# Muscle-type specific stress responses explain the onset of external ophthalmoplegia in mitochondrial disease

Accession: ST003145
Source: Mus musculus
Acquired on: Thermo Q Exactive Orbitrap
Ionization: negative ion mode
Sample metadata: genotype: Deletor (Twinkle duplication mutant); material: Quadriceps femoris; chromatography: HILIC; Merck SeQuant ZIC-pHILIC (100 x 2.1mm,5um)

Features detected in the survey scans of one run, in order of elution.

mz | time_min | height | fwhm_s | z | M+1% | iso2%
237.125 | 8.08 | 3.0e5 | 13 | - | - | -
61.031 | 8.10 | 5.2e5 | 73 | - | - | -
59.997 | 8.12 | 4.3e5 | 11 | - | - | -
61.018 | 8.12 | 4.2e5 | 25 | - | - | -
128.036 | 8.12 | 4.0e5 | 42 | - | - | -
105.020 | 8.14 | 8.7e5 | 13 | - | - | -
179.056 | 8.16 | 4.6e5 | 14 | - | - | -
61.005 | 8.18 | 7.8e6 | 9 | - | - | -
59.014 | 8.18 | 2.9e6 | 46 | - | - | -
222.098 | 8.20 | 5.1e5 | 16 | - | - | -
115.040 | 8.20 | 2.1e5 | 11 | - | - | -
88.041 | 8.22 | 8.5e5 | 61 | - | - | -
62.013 | 8.23 | 5.0e5 | 47 | - | - | -
320.844 | 8.23 | 4.3e5 | 16 | - | - | -
376.119 | 8.23 | 3.6e5 | 13 | - | - | -
276.854 | 8.25 | 2.8e5 | 23 | - | - | -
61.044 | 8.27 | 9.0e5 | 13 | - | - | -
237.125 | 8.27 | 3.7e5 | 7 | - | - | -
96.990 | 8.27 | 2.5e5 | 9 | - | - | -
168.078 | 8.37 | 5.7e5 | 13 | - | - | -
60.021 | 8.39 | 4.9e5 | 84 | - | - | -
129.020 | 8.39 | 2.5e5 | 7 | - | - | -
222.886 | 8.41 | 2.7e5 | 9 | - | - | -
61.006 | 8.49 | 8.3e6 | 6 | - | - | -
61.005 | 8.49 | 1.5e6 | 6 | - | - | -
320.844 | 8.49 | 3.0e5 | 8 | - | - | -
242.895 | 8.49 | 3.0e5 | 16 | - | - | -
103.041 | 8.49 | 2.1e5 | 8 | - | - | -
391.572 | 8.51 | 8.2e5 | 8 | - | - | -
59.985 | 8.51 | 5.4e5 | 87 | - | - | -
389.881 | 8.51 | 3.7e5 | 5 | - | - | -
236.867 | 8.51 | 3.3e5 | 16 | - | - | -
139.972 | 8.51 | 2.3e5 | 7 | - | - | -
135.030 | 8.53 | 1.4e6 | 16 | - | - | -
784.155 | 8.53 | 5.3e5 | 8 | - | - | -
151.061 | 8.55 | 9.5e5 | 13 | - | - | -
351.925 | 8.55 | 3.1e5 | 9 | - | - | -
236.855 | 8.57 | 3.5e5 | 19 | - | - | -
451.882 | 8.57 | 3.2e5 | 8 | - | - | -
143.108 | 8.57 | 3.2e5 | 23 | - | - | -
85.030 | 8.60 | 3.4e5 | 38 | - | - | -
276.854 | 8.60 | 2.5e5 | 20 | - | - | -
101.061 | 8.62 | 3.4e5 | 118 | - | - | -
61.005 | 8.64 | 5.2e6 | 3 | - | - | -
78.919 | 8.64 | 6.7e5 | 9 | - | - | -
80.917 | 8.64 | 4.6e5 | 15 | - | - | -
129.056 | 8.64 | 4.5e5 | 48 | - | - | -
638.687 | 8.64 | 4.4e5 | 14 | - | - | -
144.991 | 8.64 | 2.9e5 | 36 | - | - | -
59.997 | 8.66 | 4.6e5 | 45 | - | - | -
600.729 | 8.68 | 4.0e5 | 16 | - | - | -
292.544 | 8.70 | 1.0e6 | 7 | - | - | -
474.730 | 8.70 | 9.4e5 | 29 | - | - | -
586.097 | 8.70 | 5.8e5 | 8 | - | - | -
117.963 | 8.70 | 3.0e5 | 31 | - | - | -
337.821 | 8.72 | 3.7e5 | 20 | - | - | -
61.006 | 8.74 | 8.0e6 | 6 | - | - | -
355.935 | 8.74 | 1.0e6 | 13 | - | - | -
636.688 | 8.74 | 7.3e5 | 28 | - | - | -
183.966 | 8.74 | 7.3e5 | 92 | - | - | -
317.979 | 8.74 | 4.6e5 | 12 | - | - | -
218.023 | 8.76 | 3.9e6 | 10 | 1 | 13 | -
141.974 | 8.76 | 1.5e6 | 92 | - | - | -
273.989 | 8.76 | 1.3e6 | 12 | - | - | -
294.826 | 8.76 | 7.5e5 | 31 | - | - | -
97.984 | 8.78 | 9.4e5 | 94 | - | - | -
455.891 | 8.78 | 5.2e5 | 9 | - | - | -
59.014 | 8.80 | 2.7e6 | 41 | - | - | -
191.020 | 8.80 | 3.2e5 | 17 | - | - | -
376.772 | 8.82 | 8.0e5 | 22 | - | - | -
476.728 | 8.82 | 4.3e5 | 36 | - | - | -
698.690 | 8.82 | 3.5e5 | 28 | - | - | -
555.848 | 8.82 | 3.4e5 | 8 | - | - | -
71.014 | 8.84 | 4.1e5 | 9 | - | - | -
612.644 | 8.84 | 3.3e5 | 19 | - | - | -
154.916 | 8.88 | 4.2e6 | 36 | - | - | -
200.904 | 8.88 | 1.9e6 | 91 | - | - | -
181.029 | 8.88 | 1.3e6 | 9 | - | - | -
162.948 | 8.88 | 1.3e6 | 80 | - | - | -
156.991 | 8.88 | 6.3e5 | 9 | - | - | -
512.685 | 8.88 | 4.6e5 | 38 | - | - | -
199.909 | 8.88 | 4.2e5 | 30 | - | - | -
336.818 | 8.89 | 6.6e6 | 51 | - | - | -
222.098 | 8.89 | 2.3e6 | 10 | - | - | -
101.025 | 8.89 | 1.9e6 | 9 | - | - | -
200.981 | 8.89 | 1.7e6 | 9 | - | - | -
254.872 | 8.89 | 1.5e6 | 62 | - | - | -
598.731 | 8.89 | 6.3e5 | 21 | - | - | -
300.937 | 8.89 | 5.6e5 | 7 | - | - | -
674.646 | 8.89 | 5.4e5 | 31 | - | - | -
115.976 | 8.89 | 4.6e5 | 52 | - | - | -
238.937 | 8.89 | 3.8e5 | 5 | - | - | -
498.774 | 8.91 | 9.7e5 | 31 | - | - | -
140.979 | 8.91 | 7.1e5 | 80 | - | - | -
338.893 | 8.91 | 6.2e5 | 8 | - | - | -
574.687 | 8.91 | 3.4e5 | 28 | - | - | -
220.119 | 8.91 | 3.3e5 | 6 | - | - | -
638.687 | 8.93 | 3.9e5 | 13 | - | - | -
300.860 | 8.95 | 9.1e5 | 35 | - | - | -
262.904 | 8.95 | 4.1e5 | 47 | - | - | -
118.964 | 8.95 | 1.9e5 | 7 | - | - | -
60.981 | 8.97 | 7.8e6 | 6 | - | - | -
96.970 | 8.97 | 4.9e6 | 6 | - | - | -
242.895 | 8.97 | 3.8e5 | 57 | - | - | -
162.954 | 8.97 | 3.4e5 | 29 | - | - | -
173.082 | 8.99 | 1.0e6 | 9 | - | - | -
135.030 | 9.01 | 2.8e6 | 12 | - | - | -
118.958 | 9.01 | 1.6e6 | 88 | - | - | -
138.992 | 9.03 | 5.7e5 | 49 | - | - | -
103.041 | 9.03 | 2.9e5 | 14 | - | - | -
61.006 | 9.05 | 6.9e6 | 8 | - | - | -
282.999 | 9.05 | 3.4e5 | 5 | - | - | -
204.977 | 9.05 | 3.0e5 | 7 | - | - | -
168.007 | 9.05 | 2.2e5 | 6 | - | - | -
167.021 | 9.07 | 3.8e6 | 9 | - | - | -
98.967 | 9.07 | 3.4e6 | 9 | - | - | -
245.043 | 9.07 | 1.3e6 | 8 | - | - | -
410.751 | 9.07 | 1.1e6 | 16 | - | - | -
173.093 | 9.07 | 9.8e5 | 10 | - | - | -
572.707 | 9.07 | 3.1e5 | 11 | - | - | -
116.036 | 9.07 | 1.9e5 | 8 | - | - | -
450.704 | 9.09 | 3.5e5 | 16 | - | - | -
368.758 | 9.09 | 3.1e5 | 15 | - | - | -
550.659 | 9.09 | 2.8e5 | 8 | - | - | -
136.923 | 9.11 | 1.3e6 | 16 | - | - | -
412.748 | 9.11 | 6.8e5 | 17 | - | - | -
348.768 | 9.11 | 4.7e5 | 9 | - | - | -
472.751 | 9.11 | 4.6e5 | 15 | - | - | -
96.990 | 9.11 | 2.9e5 | 13 | - | - | -
115.949 | 9.13 | 9.1e5 | 15 | - | - | -
374.792 | 9.13 | 6.0e5 | 15 | - | - | -
386.724 | 9.13 | 4.7e5 | 9 | - | - | -
366.761 | 9.13 | 4.1e5 | 15 | - | - | -
190.892 | 9.13 | 3.7e5 | 12 | - | - | -
314.789 | 9.13 | 2.9e5 | 13 | - | - | -
90.936 | 9.15 | 4.6e6 | 16 | - | - | -
134.926 | 9.15 | 3.8e6 | 16 | - | - | -
110.899 | 9.15 | 2.2e6 | 12 | - | - | -
272.838 | 9.15 | 1.7e6 | 17 | - | - | -
230.846 | 9.15 | 1.2e6 | 19 | - | - | -
274.835 | 9.15 | 1.1e6 | 16 | - | - | -
174.879 | 9.15 | 1.1e6 | 15 | - | - | -
304.778 | 9.15 | 4.3e5 | 12 | - | - | -
234.882 | 9.15 | 3.8e5 | 15 | - | - | -
240.798 | 9.15 | 3.1e5 | 7 | - | - | -
512.704 | 9.15 | 2.9e5 | 17 | - | - | -
164.869 | 9.15 | 2.9e5 | 9 | - | - | -
250.809 | 9.15 | 2.8e5 | 11 | - | - | -
310.794 | 9.17 | 2.1e6 | 19 | - | - | -
92.933 | 9.17 | 1.5e6 | 16 | - | - | -
312.792 | 9.17 | 1.4e6 | 17 | - | - | -
246.814 | 9.17 | 1.3e6 | 11 | - | - | -
372.795 | 9.17 | 9.7e5 | 17 | - | - | -
320.747 | 9.17 | 4.2e5 | 8 | - | - | -
302.781 | 9.17 | 4.2e5 | 13 | - | - | -
108.902 | 9.19 | 3.7e6 | 13 | - | - | -
113.952 | 9.19 | 3.3e6 | 15 | - | - | -
172.882 | 9.19 | 2.3e6 | 16 | - | - | -
228.848 | 9.19 | 2.3e6 | 17 | - | - | -
248.811 | 9.19 | 1.3e6 | 11 | - | - | -
384.727 | 9.19 | 7.5e5 | 8 | - | - | -
346.771 | 9.19 | 5.3e5 | 12 | - | - | -
165.041 | 9.19 | 4.6e5 | 9 | - | - | -
448.706 | 9.19 | 4.4e5 | 21 | - | - | -
102.057 | 9.19 | 3.5e5 | 13 | - | - | -
486.680 | 9.19 | 3.3e5 | 7 | - | - | -
474.747 | 9.19 | 3.2e5 | 6 | - | - | -
388.722 | 9.19 | 3.1e5 | 6 | - | - | -
610.665 | 9.19 | 2.9e5 | 14 | - | - | -
232.844 | 9.19 | 2.6e5 | 8 | - | - | -
322.745 | 9.19 | 2.6e5 | 7 | - | - | -
92.935 | 9.19 | 2.1e5 | 11 | - | - | -
139.985 | 9.20 | 2.2e6 | 11 | - | - | -
112.896 | 9.20 | 4.3e5 | 9 | - | - | -
125.001 | 9.20 | 3.4e5 | 11 | - | - | -
141.980 | 9.20 | 2.8e5 | 9 | - | - | -
510.706 | 9.22 | 6.1e5 | 15 | - | - | -
340.814 | 9.22 | 2.1e5 | 5 | - | - | -
96.970 | 9.24 | 8.1e6 | 6 | - | - | -
60.010 | 9.24 | 5.0e5 | 8 | - | - | -
238.859 | 9.26 | 3.9e6 | 62 | - | - | -
398.818 | 9.26 | 2.3e6 | 52 | - | - | -
216.916 | 9.26 | 2.0e6 | 69 | - | - | -
512.685 | 9.26 | 5.7e5 | 9 | - | - | -
360.862 | 9.26 | 4.7e5 | 63 | - | - | -
500.773 | 9.26 | 4.0e5 | 7 | - | - | -
430.740 | 9.26 | 4.0e5 | 51 | - | - | -
576.685 | 9.26 | 2.9e5 | 8 | - | - | -
60.980 | 9.28 | 7.9e6 | 6 | - | - | -
298.862 | 9.28 | 4.0e6 | 59 | - | - | -
436.774 | 9.28 | 3.4e6 | 12 | - | - | -
60.996 | 9.28 | 2.2e6 | 9 | - | - | -
260.906 | 9.28 | 1.9e6 | 79 | - | - | -
338.816 | 9.28 | 1.8e6 | 16 | - | - | -
374.774 | 9.28 | 1.6e6 | 10 | - | - | -
536.730 | 9.28 | 1.3e6 | 9 | - | - | -
119.002 | 9.28 | 1.2e6 | 67 | - | - | -
438.772 | 9.28 | 1.2e6 | 14 | - | - | -
474.730 | 9.28 | 9.1e5 | 10 | - | - | -
400.817 | 9.28 | 7.5e5 | 9 | - | - | -
